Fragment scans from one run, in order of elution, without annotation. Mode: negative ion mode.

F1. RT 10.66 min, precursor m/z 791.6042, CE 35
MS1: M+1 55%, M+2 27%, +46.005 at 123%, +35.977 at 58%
{"peaks": [[655.549, 100], [745.599, 69], [627.520, 21], [745.399, 20], [701.538, 11], [699.554, 9], [753.313, 9], [220.263, 8], [157.175, 8], [220.078, 8], [179.890, 7], [236.014, 7], [168.186, 7], [157.183, 7], [139.006, 6], [177.044, 6], [104.882, 4]]}

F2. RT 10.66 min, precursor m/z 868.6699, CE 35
{"peaks": [[483.372, 100], [455.341, 99], [822.584, 25], [483.334, 11], [742.262, 7], [176.055, 5], [227.830, 5]]}

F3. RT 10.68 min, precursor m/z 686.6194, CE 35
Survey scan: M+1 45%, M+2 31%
{"peaks": [[686.617, 100], [508.324, 97], [640.421, 77], [480.296, 32], [646.135, 30], [234.010, 29], [124.155, 29], [154.824, 28], [410.883, 28], [406.328, 27], [113.012, 27], [179.905, 26], [530.009, 26], [318.769, 26], [228.761, 26], [114.032, 26], [120.159, 24], [131.024, 23], [209.767, 23]]}

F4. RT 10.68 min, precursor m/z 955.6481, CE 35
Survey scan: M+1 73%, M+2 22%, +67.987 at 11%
{"peaks": [[909.645, 100], [777.543, 27], [819.582, 22], [802.574, 7], [776.548, 4], [449.763, 4], [644.160, 4], [891.628, 4], [326.212, 4], [875.737, 4], [705.319, 4], [345.791, 3], [250.736, 3], [193.836, 3], [101.071, 3], [101.074, 3]]}

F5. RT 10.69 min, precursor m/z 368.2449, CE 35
{"peaks": [[324.091, 100], [224.076, 67], [296.097, 39], [147.138, 32], [282.938, 32], [204.109, 30], [143.982, 30], [62.031, 29], [62.927, 25]]}

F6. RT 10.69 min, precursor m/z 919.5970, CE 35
{"peaks": [[741.604, 100], [873.699, 29], [158.974, 5], [609.508, 4], [100.933, 4], [115.920, 4], [627.519, 3], [741.682, 3], [741.525, 2]]}

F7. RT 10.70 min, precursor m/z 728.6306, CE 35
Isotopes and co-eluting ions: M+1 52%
{"peaks": [[635.283, 100], [370.788, 99], [547.525, 92], [117.959, 91], [115.042, 91], [304.913, 91], [430.045, 89], [259.178, 89], [179.232, 86], [201.052, 82], [138.128, 77]]}

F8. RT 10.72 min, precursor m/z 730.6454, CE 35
{"peaks": [[684.436, 100], [462.288, 83], [552.339, 76], [594.385, 54], [730.646, 20], [375.239, 12], [725.027, 9], [707.917, 7], [654.626, 7], [718.035, 7], [246.116, 7], [677.559, 7], [193.028, 7], [149.004, 7], [192.944, 7]]}

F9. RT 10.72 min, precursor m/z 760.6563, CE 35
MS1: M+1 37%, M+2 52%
{"peaks": [[724.680, 100], [760.656, 56], [112.985, 22], [628.523, 20], [432.970, 19], [481.137, 18], [367.184, 17], [298.022, 17], [171.059, 15], [206.858, 14], [116.023, 13], [126.998, 13], [129.122, 12], [125.114, 12], [93.894, 10], [87.888, 10]]}

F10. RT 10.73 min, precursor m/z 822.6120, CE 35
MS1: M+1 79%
{"peaks": [[100.933, 100], [578.371, 80], [115.920, 80], [680.192, 77], [158.857, 69], [218.061, 68], [487.219, 68], [279.040, 67], [185.845, 67], [353.778, 64], [297.274, 63], [217.239, 55], [116.120, 55], [158.974, 53]]}

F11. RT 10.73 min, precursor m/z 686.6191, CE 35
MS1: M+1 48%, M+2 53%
{"peaks": [[640.421, 100], [508.324, 81], [238.136, 51], [573.465, 50], [204.879, 49], [278.914, 48], [226.808, 45], [455.311, 45], [281.009, 41]]}

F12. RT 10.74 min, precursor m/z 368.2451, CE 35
{"peaks": [[324.091, 100], [296.097, 58], [224.076, 48], [149.136, 27], [265.295, 25]]}

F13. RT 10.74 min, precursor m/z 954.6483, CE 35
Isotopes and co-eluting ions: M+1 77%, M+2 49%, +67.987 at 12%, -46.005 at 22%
{"peaks": [[909.645, 100], [777.542, 28], [819.580, 15], [761.505, 4], [687.481, 4], [308.027, 3], [466.959, 3], [895.185, 3], [174.954, 3], [385.718, 3], [267.018, 3], [202.978, 3], [122.955, 2], [121.901, 2], [101.074, 2]]}

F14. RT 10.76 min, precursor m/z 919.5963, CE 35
{"peaks": [[741.604, 100], [873.699, 38], [158.974, 5], [609.507, 5], [627.516, 4], [100.933, 4], [115.920, 3], [912.185, 2], [530.203, 2], [741.527, 2], [742.792, 2]]}

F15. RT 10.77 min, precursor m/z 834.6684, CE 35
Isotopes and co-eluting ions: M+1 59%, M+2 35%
{"peaks": [[834.671, 100], [656.553, 34], [788.648, 28], [655.548, 10], [628.520, 7], [798.699, 7], [112.985, 7], [201.174, 6], [204.116, 6], [573.353, 5], [162.009, 5], [331.381, 4], [207.764, 4], [151.017, 4], [129.173, 4], [104.037, 3], [122.164, 3]]}

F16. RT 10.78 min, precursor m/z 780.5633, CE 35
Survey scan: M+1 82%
{"peaks": [[174.956, 100], [514.931, 99], [309.781, 91], [201.786, 89], [414.455, 85], [381.868, 82], [431.663, 80], [164.090, 76], [299.136, 75], [310.291, 72], [166.106, 66], [97.128, 45]]}

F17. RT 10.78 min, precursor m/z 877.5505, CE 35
{"peaks": [[699.557, 100], [741.603, 69], [831.653, 60], [158.974, 5], [627.517, 4], [609.507, 4], [100.933, 4], [815.620, 3], [741.681, 2], [115.920, 2]]}

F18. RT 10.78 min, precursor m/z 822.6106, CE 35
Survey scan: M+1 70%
{"peaks": [[777.534, 100], [759.522, 15], [761.504, 11], [434.004, 8], [542.919, 8], [349.059, 8], [271.789, 8], [312.934, 7], [304.265, 7], [122.927, 7], [159.841, 6], [113.920, 6], [102.888, 4], [92.072, 4]]}

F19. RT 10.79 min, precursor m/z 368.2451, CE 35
{"peaks": [[324.091, 100], [296.097, 85], [224.076, 79], [123.152, 47], [341.897, 43], [355.417, 42], [199.044, 41], [361.948, 41], [67.001, 35]]}

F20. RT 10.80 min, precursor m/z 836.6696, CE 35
{"peaks": [[700.559, 100], [790.609, 45], [836.671, 25], [699.557, 17], [774.581, 3], [349.764, 2], [346.416, 2], [397.875, 2], [239.147, 2]]}

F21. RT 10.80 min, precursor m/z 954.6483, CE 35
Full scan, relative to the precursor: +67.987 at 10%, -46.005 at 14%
{"peaks": [[909.646, 100], [777.543, 37], [819.579, 12], [906.097, 6], [228.281, 5], [686.244, 5], [197.898, 4], [222.220, 4], [241.289, 4], [101.071, 4], [189.013, 4], [185.158, 4], [209.902, 4], [123.000, 3], [101.075, 3], [98.960, 2], [96.871, 2], [99.046, 2]]}

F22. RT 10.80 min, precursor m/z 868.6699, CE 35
{"peaks": [[455.340, 100], [483.372, 94], [822.585, 41], [669.771, 9], [366.317, 9], [478.886, 8], [647.715, 8], [269.995, 8], [246.866, 7], [382.259, 7], [141.120, 6], [116.050, 6], [140.177, 5], [100.070, 5]]}

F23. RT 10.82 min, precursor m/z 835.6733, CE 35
{"peaks": [[699.557, 100], [789.607, 52], [835.674, 14], [773.574, 4], [657.550, 4], [627.518, 4], [717.570, 2]]}

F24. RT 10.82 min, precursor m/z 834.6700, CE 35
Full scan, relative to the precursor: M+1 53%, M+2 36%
{"peaks": [[834.671, 100], [656.551, 27], [788.649, 21], [655.548, 8], [798.694, 7], [788.449, 6], [269.934, 5], [123.010, 4], [115.019, 3], [115.850, 3], [148.153, 3], [112.985, 3], [108.983, 3]]}

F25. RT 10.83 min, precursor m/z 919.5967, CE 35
{"peaks": [[741.604, 100], [873.700, 33], [158.974, 6], [100.933, 6], [609.507, 4], [115.920, 4], [627.517, 3], [741.682, 3]]}

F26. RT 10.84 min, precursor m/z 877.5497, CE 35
{"peaks": [[699.557, 100], [741.604, 83], [831.654, 68], [609.508, 6], [100.933, 5], [627.518, 5], [158.974, 5], [115.920, 3], [741.680, 2], [815.620, 2]]}

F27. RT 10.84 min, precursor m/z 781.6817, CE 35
{"peaks": [[781.683, 100], [735.705, 37], [303.715, 28], [301.757, 27], [382.405, 25], [313.312, 25], [195.166, 23]]}

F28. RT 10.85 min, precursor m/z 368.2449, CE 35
{"peaks": [[324.092, 100], [296.097, 88], [224.076, 66], [199.045, 52], [268.065, 44], [95.115, 35], [264.033, 33], [305.709, 31], [183.078, 31], [96.872, 29]]}

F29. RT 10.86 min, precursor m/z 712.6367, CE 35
{"peaks": [[304.915, 100], [174.957, 73], [501.548, 31], [446.485, 30], [528.789, 29], [613.826, 29], [210.891, 29], [460.383, 28], [86.017, 27], [183.982, 25]]}

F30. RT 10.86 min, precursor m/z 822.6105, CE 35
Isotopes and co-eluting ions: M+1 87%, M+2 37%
{"peaks": [[201.207, 100], [243.860, 97], [302.941, 89], [262.957, 87], [243.224, 87], [238.772, 81], [116.128, 52], [92.083, 48]]}

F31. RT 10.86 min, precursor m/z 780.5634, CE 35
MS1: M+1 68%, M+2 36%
{"peaks": [[734.694, 100], [159.095, 45], [324.175, 42], [219.980, 42], [164.796, 41], [727.848, 40], [201.799, 39], [208.855, 35], [132.911, 31], [113.943, 28], [118.973, 27], [93.022, 23]]}

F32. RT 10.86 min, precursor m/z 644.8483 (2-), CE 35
{"peaks": [[304.912, 100], [173.407, 50], [174.955, 35], [440.887, 25], [147.307, 25], [147.317, 24], [372.900, 23], [147.297, 14], [598.371, 11], [147.326, 10], [508.328, 9], [1199.487, 9], [462.918, 8], [592.010, 8], [145.841, 8], [147.336, 7], [200.716, 7], [185.433, 7], [205.269, 7], [220.195, 7], [170.158, 6], [198.945, 6], [147.344, 6], [138.263, 6], [153.527, 6], [148.792, 6], [129.997, 6], [135.405, 5], [134.360, 5], [147.279, 5], [116.570, 5], [122.480, 5], [134.638, 5]]}

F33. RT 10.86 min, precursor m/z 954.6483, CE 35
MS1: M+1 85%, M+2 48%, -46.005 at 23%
{"peaks": [[909.646, 100], [777.544, 32], [819.581, 19], [802.574, 9], [891.627, 6], [112.985, 5], [927.178, 5], [761.507, 4], [680.410, 4], [361.718, 4], [533.282, 4], [344.290, 4], [131.983, 3], [129.985, 3], [143.996, 3]]}

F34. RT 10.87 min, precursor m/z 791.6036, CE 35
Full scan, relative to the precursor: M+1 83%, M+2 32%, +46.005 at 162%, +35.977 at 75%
{"peaks": [[655.550, 100], [745.601, 54], [627.519, 30], [729.564, 11], [649.953, 10], [711.116, 10], [273.029, 10], [664.615, 9], [170.810, 8], [164.116, 7], [109.131, 5], [94.976, 4], [95.029, 4]]}

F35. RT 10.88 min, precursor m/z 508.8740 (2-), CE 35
{"peaks": [[304.912, 100], [174.955, 49], [173.403, 29], [372.899, 14], [637.073, 5], [684.835, 5], [376.817, 5], [715.730, 4], [459.450, 4], [856.346, 4], [123.054, 3], [113.892, 3], [165.569, 3], [159.623, 3], [136.505, 3], [129.368, 3], [109.763, 3], [103.876, 2]]}

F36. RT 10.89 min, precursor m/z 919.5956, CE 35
{"peaks": [[741.604, 100], [873.700, 32], [158.974, 6], [100.933, 4], [609.509, 4], [115.920, 3], [627.517, 3]]}

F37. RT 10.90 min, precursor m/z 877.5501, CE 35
{"peaks": [[699.557, 100], [741.604, 79], [831.654, 66], [609.507, 5], [158.974, 5], [627.517, 4], [100.933, 4], [741.682, 2], [815.623, 2]]}

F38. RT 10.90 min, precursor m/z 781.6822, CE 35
{"peaks": [[781.681, 100], [379.757, 49], [452.195, 49], [348.805, 46], [234.921, 46], [136.002, 44], [101.086, 27], [86.979, 24]]}

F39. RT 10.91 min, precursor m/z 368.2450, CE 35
{"peaks": [[324.091, 100], [296.096, 86], [224.076, 78], [268.067, 40], [187.016, 38], [365.888, 37], [67.987, 36], [237.759, 34]]}

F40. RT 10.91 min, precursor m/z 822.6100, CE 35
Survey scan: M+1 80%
{"peaks": [[173.406, 100], [641.989, 7], [236.061, 7], [166.648, 6], [137.768, 5], [158.354, 5], [156.017, 5], [113.816, 5], [123.418, 5], [97.229, 4], [100.800, 4], [108.433, 4], [102.817, 4], [97.398, 4]]}

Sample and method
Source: Homo sapiens
Mass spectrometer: Obitrap ID-X Tribrid
This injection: decomposition stage: Skeletonised; time: 834 days post-mortem; material: tibial bone; method: HILIC, negative ESI, metabolomics; clinical group: deceased body donor
Dataset: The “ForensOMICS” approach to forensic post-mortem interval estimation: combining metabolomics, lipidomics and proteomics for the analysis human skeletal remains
